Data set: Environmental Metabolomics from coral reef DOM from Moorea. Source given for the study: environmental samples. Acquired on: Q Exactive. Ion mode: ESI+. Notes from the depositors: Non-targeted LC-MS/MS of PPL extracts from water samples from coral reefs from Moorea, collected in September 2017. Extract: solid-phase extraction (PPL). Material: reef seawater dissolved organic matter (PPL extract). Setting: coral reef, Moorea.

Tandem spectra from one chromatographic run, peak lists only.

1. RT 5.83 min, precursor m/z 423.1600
peak 229.1222 I=22
peak 239.1071 I=23
peak 257.1169 I=29
peak 271.1336 I=23
peak 281.1174 I=22
peak 285.1129 I=28
peak 285.1486 I=22
peak 299.1273 I=28
peak 317.1389 I=24
peak 327.1229 I=30
peak 345.1351 I=31
peak 359.1493 I=29
peak 373.1262 I=22
peak 377.1610 I=23
peak 391.1383 I=32
peak 405.1502 I=29
peak 405.2017 I=23
peak 423.1643 I=100

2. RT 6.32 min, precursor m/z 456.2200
peak 287.1277 I=49
peak 315.1222 I=55
peak 315.1585 I=54
peak 325.1436 I=48
peak 329.1384 I=55
peak 343.1543 I=66
peak 361.1293 I=50
peak 361.1656 I=69
peak 371.1490 I=49
peak 375.1408 I=51
peak 375.1850 I=60
peak 389.1140 I=48
peak 389.1644 I=65
peak 403.1765 I=75
peak 407.1232 I=59
peak 407.1795 I=56
peak 421.1446 I=59
peak 421.1937 I=100

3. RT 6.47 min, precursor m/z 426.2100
peak 99.0444 I=28
peak 271.1324 I=31
peak 285.1487 I=32
peak 299.1272 I=31
peak 313.1432 I=43
peak 331.1536 I=49
peak 341.1388 I=33
peak 345.1698 I=51
peak 349.1649 I=28
peak 359.1491 I=54
peak 363.1423 I=27
peak 363.1828 I=34
peak 373.1642 I=66
peak 377.1631 I=49
peak 391.1358 I=33
peak 391.1755 I=100
peak 409.1458 I=28
peak 409.1920 I=57

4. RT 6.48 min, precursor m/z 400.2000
peak 245.1171 I=4
peak 259.1329 I=4
peak 287.1275 I=6
peak 291.1223 I=4
peak 301.1432 I=3
peak 302.1748 I=21
peak 305.1381 I=7
peak 312.2894 I=100
peak 319.1539 I=6
peak 323.1490 I=4
peak 329.3165 I=5
peak 333.1328 I=6
peak 337.1643 I=6
peak 347.1488 I=5
peak 351.1440 I=8
peak 365.1595 I=11
peak 383.1710 I=6
peak 383.3636 I=43

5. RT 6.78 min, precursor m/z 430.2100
peak 99.0441 I=52
peak 229.1223 I=48
peak 257.1172 I=54
peak 275.1277 I=67
peak 285.1119 I=49
peak 289.1431 I=63
peak 303.1221 I=76
peak 317.1384 I=82
peak 321.1328 I=58
peak 335.1484 I=86
peak 345.1328 I=52
peak 349.1649 I=52
peak 353.1598 I=64
peak 363.1438 I=80
peak 367.1774 I=59
peak 377.1591 I=57
peak 381.1540 I=96
peak 395.1706 I=100

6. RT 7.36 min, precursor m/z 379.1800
peak 157.1011 I=68
peak 171.1168 I=74
peak 185.0960 I=73
peak 199.1122 I=75
peak 213.1275 I=81
peak 224.0788 I=70
peak 227.1074 I=84
peak 241.1225 I=100
peak 255.1387 I=91
peak 259.1332 I=79
peak 273.1487 I=78
peak 283.1330 I=85
peak 284.1004 I=76
peak 301.1432 I=98
peak 319.1543 I=67
peak 347.1503 I=92
peak 361.1649 I=98
peak 361.2043 I=69

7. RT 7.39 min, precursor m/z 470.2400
peak 315.1223 I=64
peak 315.1593 I=68
peak 329.1378 I=63
peak 329.1754 I=66
peak 343.1550 I=66
peak 357.1701 I=84
peak 375.1436 I=75
peak 375.1813 I=94
peak 385.1650 I=81
peak 389.2026 I=62
peak 403.1810 I=100
peak 417.1920 I=64
peak 421.1466 I=81
peak 421.1965 I=95
peak 435.1607 I=69
peak 435.2119 I=86
peak 447.3464 I=59
peak 470.2336 I=82

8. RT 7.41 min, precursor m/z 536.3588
peak 84.0810 I=11
peak 93.0699 I=15
peak 95.0493 I=13
peak 95.0856 I=11
peak 99.0442 I=14
peak 109.0649 I=18
peak 110.0966 I=55
peak 119.0858 I=13
peak 133.1014 I=13
peak 135.0804 I=14
peak 151.0755 I=11
peak 430.3321 I=11
peak 441.1882 I=12
peak 448.3431 I=22
peak 487.1967 I=16
peak 501.2102 I=11
peak 518.3478 I=16
peak 536.3637 I=100

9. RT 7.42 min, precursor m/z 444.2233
peak 196.0972 I=52
peak 229.1227 I=45
peak 257.1175 I=50
peak 271.1329 I=62
peak 289.1435 I=54
peak 299.1277 I=60
peak 317.1384 I=86
peak 331.1538 I=70
peak 335.1490 I=65
peak 345.1331 I=48
peak 349.1649 I=98
peak 359.1487 I=49
peak 363.1437 I=53
peak 367.1779 I=56
peak 377.1603 I=93
peak 395.1324 I=49
peak 395.1756 I=100
peak 409.1888 I=63

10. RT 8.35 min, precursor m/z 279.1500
peak 144.0805 I=32
peak 201.0459 I=13
peak 219.0566 I=100

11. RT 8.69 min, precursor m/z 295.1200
peak 81.0701 I=54
peak 95.0857 I=46
peak 105.0699 I=40
peak 107.0856 I=37
peak 119.0855 I=47
peak 133.1015 I=47
peak 147.1171 I=36
peak 148.0249 I=41
peak 161.0962 I=49
peak 171.1380 I=43
peak 172.1414 I=100
peak 175.1120 I=60
peak 203.1067 I=52
peak 209.0784 I=48
peak 217.1231 I=47
peak 235.1318 I=56
peak 263.1275 I=45
peak 277.1791 I=38

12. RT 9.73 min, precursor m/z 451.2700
peak 81.0701 I=100
peak 88.0216 I=65
peak 93.0700 I=67
peak 95.0855 I=83
peak 105.0700 I=74
peak 107.0856 I=74
peak 109.0649 I=53
peak 109.1012 I=67
peak 119.0857 I=67
peak 121.1013 I=63
peak 131.0855 I=70
peak 133.1013 I=62
peak 145.1013 I=79
peak 159.1171 I=63
peak 369.2440 I=66
peak 397.2380 I=70
peak 415.2530 I=63
peak 451.2732 I=52

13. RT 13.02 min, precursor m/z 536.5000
peak 81.0700 I=3
peak 93.0699 I=4
peak 94.0651 I=11
peak 95.0855 I=3
peak 119.0856 I=3
peak 250.2528 I=6
peak 256.2637 I=4
peak 262.2529 I=100
peak 280.2632 I=15
peak 518.4935 I=6
